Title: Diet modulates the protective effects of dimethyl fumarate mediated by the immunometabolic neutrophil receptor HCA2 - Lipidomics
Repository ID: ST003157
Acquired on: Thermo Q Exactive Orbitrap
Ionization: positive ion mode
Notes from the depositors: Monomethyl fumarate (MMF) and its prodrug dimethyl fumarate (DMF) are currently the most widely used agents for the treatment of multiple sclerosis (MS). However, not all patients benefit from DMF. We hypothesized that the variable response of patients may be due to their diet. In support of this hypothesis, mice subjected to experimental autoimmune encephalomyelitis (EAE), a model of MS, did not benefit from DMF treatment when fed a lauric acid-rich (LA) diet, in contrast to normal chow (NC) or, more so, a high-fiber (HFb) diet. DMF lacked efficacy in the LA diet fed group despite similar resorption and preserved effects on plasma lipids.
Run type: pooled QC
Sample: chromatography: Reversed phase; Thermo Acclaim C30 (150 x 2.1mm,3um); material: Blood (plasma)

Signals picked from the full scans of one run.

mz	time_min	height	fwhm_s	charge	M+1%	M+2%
893.7215	18.30	4.1e5	15	1	47	-
914.7826	18.30	4.0e5	14	1	67	-
995.7120	18.30	3.8e5	12	1	70	27
888.7664	18.30	2.9e5	15	1	56	-
1812.4972	18.30	2.6e5	11	1	175	-
919.6811	18.30	1.5e5	14	1	68	-
914.7259	18.30	1.3e5	12	1	55	-
990.7541	18.33	3.2e5	12	1	80	33
1045.7277	18.33	1.7e5	11	1	74	35
1040.7700	18.33	1.5e5	7	1	74	28
939.7058	18.35	3.5e5	10	-	-	-
934.7509	18.35	2.7e5	12	1	60	23
674.6429	18.37	1.1e6	9	1	50	10
652.6610	18.37	7.1e5	9	1	46	11
634.6505	18.37	1.5e5	9	1	42	-
622.6503	18.37	1.2e5	10	1	44	-
846.7314	18.39	1.7e5	10	1	68	22
795.6298	18.42	5.2e6	9	1	62	19
833.5846	18.42	1.1e6	9	1	61	20
869.6640	18.42	7.4e5	10	1	64	22
864.7088	18.42	7.0e5	10	1	60	22
1612.2349	18.42	2.6e5	7	1	120	69
840.6850	18.42	2.6e5	10	1	67	27
869.7219	18.42	2.1e5	43	1	59	-
777.6191	18.42	1.6e5	9	1	53	-
713.5506	18.42	1.6e5	9	1	53	-
1024.9036	18.42	1.2e5	15	1	78	-
854.6771	18.44	5.4e5	9	1	66	13
853.6824	18.44	2.6e5	9	-	-	-
755.6175	18.44	1.2e5	21	1	56	-
967.8201	18.52	1.9e5	16	-	-	-
686.6430	18.54	6.9e5	11	1	45	13
646.6503	18.54	3.0e5	10	1	40	-
793.6325	18.57	1.3e6	10	1	53	-
788.6762	18.57	9.5e5	13	1	56	17
687.5696	18.57	2.6e5	13	1	51	-
809.6090	18.57	1.4e5	7	-	-	-
711.5695	18.57	1.4e5	6	-	-	-
664.6612	18.57	1.4e5	7	1	46	-
971.7103	18.60	3.8e6	10	1	69	25
987.6847	18.60	7.2e5	9	1	71	31
966.7543	18.62	3.9e6	12	1	68	31
895.6780	18.62	1.1e6	10	1	62	-
1016.7674	18.62	8.9e5	9	1	74	-
922.6964	18.62	7.1e5	21	-	-	-
1021.7259	18.62	6.9e5	7	1	68	27
1887.5105	18.62	4.8e5	9	1	118	-
819.6478	18.62	2.9e5	7	1	74	-
915.7036	18.62	1.8e5	7	-	-	-
890.7226	18.66	1.3e6	12	1	70	-
815.6966	18.66	5.3e5	10	-	-	-
759.5879	18.69	4.4e6	13	1	47	18
1428.1830	18.69	1.2e6	8	1	111	59
721.6336	18.69	6.7e5	8	1	47	-
779.6863	18.69	6.2e5	13	-	-	-
947.5769	18.69	3.4e5	8	-	-	-
1480.2068	18.69	3.2e5	8	1	145	-
1057.5350	18.69	3.1e5	9	-	-	-
726.6579	18.69	3.0e5	13	-	-	-
910.7471	18.69	2.4e5	14	-	-	-
871.7340	18.69	2.2e5	22	-	-	-
755.6976	18.69	2.1e5	8	-	-	-
919.8155	18.69	1.9e5	14	-	-	-
1125.5239	18.69	1.8e5	10	-	-	-
1616.3009	18.69	1.6e5	11	1	136	-
468.3919	18.69	1.4e5	22	-	-	-
1433.2688	18.71	4.4e6	6	1	103	53
1142.3657	18.71	2.6e6	8	1	105	101
916.7384	18.71	2.0e6	16	1	72	25
785.5860	18.71	1.6e6	11	1	55	-
753.6695	18.71	1.4e6	11	1	68	25
1454.1978	18.71	1.2e6	6	1	106	58
1459.2836	18.71	1.2e6	8	1	111	69
767.6887	18.71	7.8e5	19	1	50	-
921.5618	18.71	7.5e5	11	1	45	-
811.6003	18.71	7.5e5	13	1	58	-
893.7186	18.71	6.6e5	8	-	-	-
914.7801	18.71	6.2e5	13	1	58	-
802.5748	18.71	6.2e5	11	1	39	-
989.5490	18.71	6.1e5	8	1	46	-
888.7643	18.71	5.0e5	16	1	80	-
775.5574	18.71	3.6e5	11	-	-	-
854.7429	18.71	3.5e5	11	-	-	-
801.5749	18.71	3.1e5	8	-	-	-
828.5930	18.71	3.1e5	10	-	-	-
859.6977	18.71	2.6e5	9	-	-	-
799.6021	18.71	2.4e5	8	-	-	-
498.9006	18.71	2.3e5	144	-	-	-
938.5502	18.71	2.1e5	13	-	-	-
881.7585	18.71	2.0e5	33	-	-	-
918.8107	18.71	2.0e5	15	-	-	-
1668.3293	18.71	1.5e5	18	-	-	-
690.5062	18.71	1.4e5	21	-	-	-
1276.3512	18.74	2.5e6	9	1	119	-
840.7054	18.74	2.5e6	10	1	67	21
493.4239	18.74	2.0e6	10	1	40	-
549.4867	18.74	1.4e6	9	1	56	-
845.6612	18.74	1.2e6	12	1	55	-
921.6935	18.74	1.1e6	24	-	-	-
780.6788	18.74	7.8e5	13	1	48	24
